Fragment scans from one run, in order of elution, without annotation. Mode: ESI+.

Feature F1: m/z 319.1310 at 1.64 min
319.1334 999
301.1182 161
283.1072 38
265.0977 59
261.1306 92
247.0874 57
241.0975 80
237.1036 15
223.0871 9
211.0869 397
209.0710 16
195.0921 21
182.0844 31

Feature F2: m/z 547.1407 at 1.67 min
547.1404 414
435.8584 27
424.8844 28
323.0446 58
305.0345 758
287.0236 999
284.0103 25
279.1829 23
262.7312 26
236.8329 26
160.9771 51
134.1054 24

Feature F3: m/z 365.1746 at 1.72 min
365.1780 341
347.1680 277
233.1288 999
147.0917 23

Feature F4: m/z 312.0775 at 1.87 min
312.0776 999
288.9268 30
264.1676 21
212.0686 540
182.1001 22
182.0579 189
165.1026 30
133.0859 24
122.9990 330
104.0073 23

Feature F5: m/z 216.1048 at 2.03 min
216.1010 367
198.0947 999
188.0709 113
170.1179 22
170.0602 21
160.0760 23
157.0264 480

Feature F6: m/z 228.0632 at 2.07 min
228.0632 999
196.0966 27
186.9566 24
183.1131 74
182.8159 18
181.9510 63
175.0815 61
173.0802 25
168.1388 31
164.0750 27
163.9402 117
161.0707 66
152.0653 30
146.9614 23
128.9510 37
106.0733 15
105.9350 22
75.0628 14

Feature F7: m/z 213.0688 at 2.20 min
213.0670 999
185.0712 531
168.0475 20
167.0818 845
139.0868 169

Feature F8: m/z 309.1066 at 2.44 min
309.1022 999
291.1585 70
291.0450 56
247.0709 210
244.8840 53
227.9899 43
222.0075 46
209.0189 191
191.0086 70
184.1447 41
175.0869 96
146.9816 88

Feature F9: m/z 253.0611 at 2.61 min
253.0610 999
203.0341 950
157.0287 537
139.0729 87
129.0336 62
127.0729 68
109.0650 20
102.0632 114
101.0599 170

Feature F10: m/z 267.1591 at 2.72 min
249.1481 448
231.1383 178
209.1177 999
207.1383 182
207.0995 169
191.1068 231
189.1276 142
167.1072 217
149.0966 138
147.0919 213
125.0599 136
123.0807 121
121.0649 234
111.0807 150
109.0648 146
99.0441 175
98.9843 152
93.0699 143

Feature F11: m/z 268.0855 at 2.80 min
263.0804 480
251.0483 366
245.0700 999
245.0465 53
227.0592 330
181.1016 64
136.0620 214
105.0335 181

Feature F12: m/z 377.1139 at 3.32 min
377.1144 106
257.0923 999
239.0819 94
207.0995 40
198.0550 350
177.0889 40
171.0439 46
121.0286 49

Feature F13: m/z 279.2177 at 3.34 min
261.1823 368
261.0649 70
149.0236 544
145.1225 272
117.0911 31
109.1012 43
87.0806 999

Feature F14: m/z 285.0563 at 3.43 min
285.0562 171
165.0354 166
121.0285 999

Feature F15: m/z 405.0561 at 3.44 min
382.0414 46
377.0358 741
359.0251 999
341.0138 93
333.0454 103
315.0344 777
297.0238 416
279.0139 48
257.0139 78
239.0040 58

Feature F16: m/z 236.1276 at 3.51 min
236.1243 517
219.1021 36
218.1544 44
218.1180 123
208.1331 587
180.0660 42
177.0545 188
176.1072 52
162.0916 70
159.0808 41
152.0707 944
148.1120 714
127.0755 516
110.0602 772
108.0806 48
99.0806 172
95.0493 511
82.0653 999

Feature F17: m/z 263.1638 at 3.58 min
263.1616 566
245.1896 65
245.1546 93
203.1429 151
203.1068 59
199.1484 60
187.1114 53
175.1120 56
163.1120 981
159.1173 63
151.1117 170
149.0968 60
129.0910 999
119.0853 61
113.0599 79
109.1014 55
85.0651 71
83.0493 225

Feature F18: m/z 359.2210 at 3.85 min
341.2112 694
323.2027 351
231.1381 646
183.1022 730
175.1120 761
165.0915 386
161.0965 625
145.1015 367
135.0806 411
133.1012 486
121.1013 999
119.0853 449
109.1013 419
109.0650 345
107.0857 358
105.0701 388
95.0856 607
93.0700 346

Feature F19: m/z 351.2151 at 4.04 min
351.2137 999
333.2013 21
333.0700 152
315.1973 22
307.0880 18
302.1170 12
289.0793 236
288.0764 14
282.0581 19
273.1837 14
264.0771 10
264.0480 14
187.1842 9
161.0961 14
121.1010 11
95.0852 15
85.0643 10

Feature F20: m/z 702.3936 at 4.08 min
343.1884 999
243.0993 453
199.0728 60
143.0104 121
124.9999 39
101.0962 88
98.9842 65
89.0598 32
83.0859 65

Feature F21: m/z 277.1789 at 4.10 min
277.1779 999
259.1692 182
241.1584 70
235.1697 129
231.1738 140
161.0961 40
157.0497 39
151.1124 38
149.0960 114
135.1165 138
123.1170 43
121.1010 75
109.1012 161
107.0853 143
105.0698 81
95.0855 80
93.0698 87
81.0699 72

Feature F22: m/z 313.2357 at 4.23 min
313.2342 514
295.2264 999
277.2155 514
263.1271 226
235.1331 361
169.1229 278
163.1123 158
155.1066 226
151.1120 662
141.1276 410
135.1167 176
119.0856 154
109.1012 251
99.0807 285
95.0859 259
93.0701 190
85.0650 193
81.0701 219

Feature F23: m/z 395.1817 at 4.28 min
377.2242 40
363.1552 999
341.1541 29
338.4048 22
335.2203 35
321.1437 588
277.0808 266
263.0655 498
221.0556 40
203.0449 87
197.0964 69
182.9548 31
179.0862 30
162.9766 139
146.9822 324
143.0856 26
129.0703 39
109.1016 23

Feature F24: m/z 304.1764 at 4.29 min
304.1762 328
246.1344 28
214.1091 31
212.0934 21
200.0933 999
113.0598 110
104.0496 35

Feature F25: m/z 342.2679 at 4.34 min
324.2132 61
307.1892 21
279.1953 93
261.1861 54
251.2016 23
233.1906 70
219.1749 999
215.1799 68
203.1436 55
199.1078 165
167.1071 28
135.0916 100
133.1015 21
124.0759 500
86.0967 23

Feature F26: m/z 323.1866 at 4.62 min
323.1830 999
305.2098 82
305.1741 265
287.2003 82
277.1797 173
260.2094 37
259.2040 64
259.1697 174
241.1960 82
201.1634 80
165.0914 381
163.1121 95
145.1014 72
137.0963 932
119.0859 39
109.1012 122
95.0855 90
81.0703 74

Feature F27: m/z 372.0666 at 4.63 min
327.0081 100
251.0003 270
174.9924 390
98.9843 999

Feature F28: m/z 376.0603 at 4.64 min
331.0021 123
259.0246 22
254.9943 83
252.9971 178
248.0910 20
176.9893 216
174.9921 122
98.9843 999

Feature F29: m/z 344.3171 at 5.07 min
344.3202 999
327.2890 338
326.3079 454
308.2947 271
291.2674 394
284.2948 313
273.2574 271
147.1168 213
123.1170 279
121.1013 215
111.1170 323
109.1013 373
106.0501 431
97.1013 744
95.0856 663
87.0442 390
83.0858 609
81.0701 593

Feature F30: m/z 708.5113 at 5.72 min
663.4542 477
607.3914 541
551.3287 502
495.2660 999
439.2034 558
383.1409 265
327.0775 89

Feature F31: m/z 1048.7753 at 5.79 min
686.4379 22
663.4550 370
607.3915 569
551.3290 577
495.2661 999
439.2038 560
386.3752 215
386.3003 36
386.2511 73
385.2950 67
385.2527 34
384.2897 60
383.1410 250
327.0785 77
310.3094 136
102.0912 22
101.0597 20

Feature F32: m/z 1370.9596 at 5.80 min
708.5118 89
663.4542 806
607.3914 532
551.3287 560
495.2660 999
439.2034 443
383.1410 151
327.0772 37

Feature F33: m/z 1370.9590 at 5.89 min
708.5120 84
663.4542 788
607.3914 504
551.3286 540
495.2660 999
439.2035 452
383.1408 161
327.0769 38

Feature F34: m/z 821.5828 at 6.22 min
423.3354 616
422.3326 999
421.3295 630
81.0701 21

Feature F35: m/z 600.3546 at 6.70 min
565.4869 29
412.3661 999
411.3626 340
309.2784 24
263.1313 133
189.0584 42
135.1163 23
132.9957 167
109.1010 27
105.0003 140
99.0078 28
97.1013 20
82.0734 21
81.0702 97

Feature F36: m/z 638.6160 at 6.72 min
638.6109 486
311.2940 943
283.2629 999
115.0870 34
95.0857 33
85.1014 37

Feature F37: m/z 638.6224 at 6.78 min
311.2939 999
283.2629 997
117.0906 24
115.0862 21
97.1010 20
95.0852 27
85.1014 74
83.0854 28

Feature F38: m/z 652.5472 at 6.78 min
617.5144 999
561.4517 770
505.3883 71
477.3928 113
311.2939 123
309.1694 262
297.2789 124
253.1069 129
235.0977 27
233.1535 36
225.1124 33
207.1016 104
193.0861 39
189.0905 49
169.0496 27
165.0909 42
161.0961 31
121.1013 31

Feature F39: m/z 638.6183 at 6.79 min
638.6102 515
311.2939 942
283.2630 999
97.1013 22
95.0857 29
85.1014 68
83.0856 25

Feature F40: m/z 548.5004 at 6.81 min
447.3471 30
419.3521 140
219.1738 30
205.1229 33
199.1693 999
185.1537 91
171.1380 95
167.0704 192
163.1119 91
149.0599 581
121.0647 28
107.0492 776
89.0599 33
85.1015 46

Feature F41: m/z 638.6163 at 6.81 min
638.6099 505
311.2939 967
283.2629 999
97.1012 20
95.0858 28
85.1014 52
83.0857 26

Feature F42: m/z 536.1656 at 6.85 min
503.1075 61
415.0368 147
359.0288 89
344.9767 160
299.0612 999
283.0301 64
281.0505 110
239.0951 80
225.0431 50
223.0639 38
221.0844 28
167.0556 257
149.0450 177
91.0574 89

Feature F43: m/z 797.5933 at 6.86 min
797.5910 999
555.3660 94
541.3505 220
301.1399 46
261.1098 710
221.1177 23
203.1066 27
175.1122 21
137.0598 87
125.0601 20
95.0856 37
85.1013 19
81.0702 24

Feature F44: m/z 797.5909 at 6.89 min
797.5910 999
555.3662 83
541.3502 197
301.1407 33
261.1098 551
221.1185 27
137.0599 79
95.0857 23
81.0701 21

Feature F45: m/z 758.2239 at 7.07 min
503.1090 88
429.0891 140
415.0370 127
359.0292 398
355.0701 137
344.9772 151
342.9963 52
299.0616 999
285.0094 105
283.0302 35
281.0508 100
239.0952 282
227.0227 33
225.0434 203
221.0846 76
167.0557 338
149.0452 172
91.0575 340

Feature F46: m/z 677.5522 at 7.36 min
677.5496 999
660.5280 17
563.4682 129
405.3082 114
388.2834 26
387.2999 76
284.2675 21
283.2642 23
137.0688 720
117.0913 25
95.0860 16
87.0442 15
83.0858 16

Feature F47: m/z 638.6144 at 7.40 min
638.6107 545
519.4773 55
311.2942 945
283.2632 999
277.1803 31
269.2476 93
115.0869 24
95.0857 36
85.1012 24
81.0701 27

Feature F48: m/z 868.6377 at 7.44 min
868.6447 186
302.1514 999
222.1859 53
204.1750 284

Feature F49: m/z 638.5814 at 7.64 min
547.4727 85
529.4629 67
519.4771 400
463.4148 90
311.2941 935
283.2631 999
277.1798 211
249.1850 75
221.1176 59
193.1220 44
175.1115 25
165.1278 94
155.0700 24
147.1170 27
133.1011 48
123.1170 39
95.0858 32
83.0858 26

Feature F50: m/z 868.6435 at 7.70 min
868.6440 183
302.1514 999
222.1857 62
204.1750 310
178.1593 20

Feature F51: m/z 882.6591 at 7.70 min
882.6597 180
302.1514 999
222.1856 53
204.1750 293
178.1594 39

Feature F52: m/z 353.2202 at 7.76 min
306.9049 21
230.1404 999
148.0871 160
124.0871 158
83.0606 25

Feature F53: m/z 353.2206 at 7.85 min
306.9034 26
230.1404 999
148.0871 155
124.0872 151

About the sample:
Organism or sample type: Amycolatopsis
Acquired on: Q-Exactive
Study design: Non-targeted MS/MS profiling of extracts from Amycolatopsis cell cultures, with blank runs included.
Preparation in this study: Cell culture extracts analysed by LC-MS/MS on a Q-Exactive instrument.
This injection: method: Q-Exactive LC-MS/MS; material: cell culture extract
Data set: Amycolatopsis Extracts
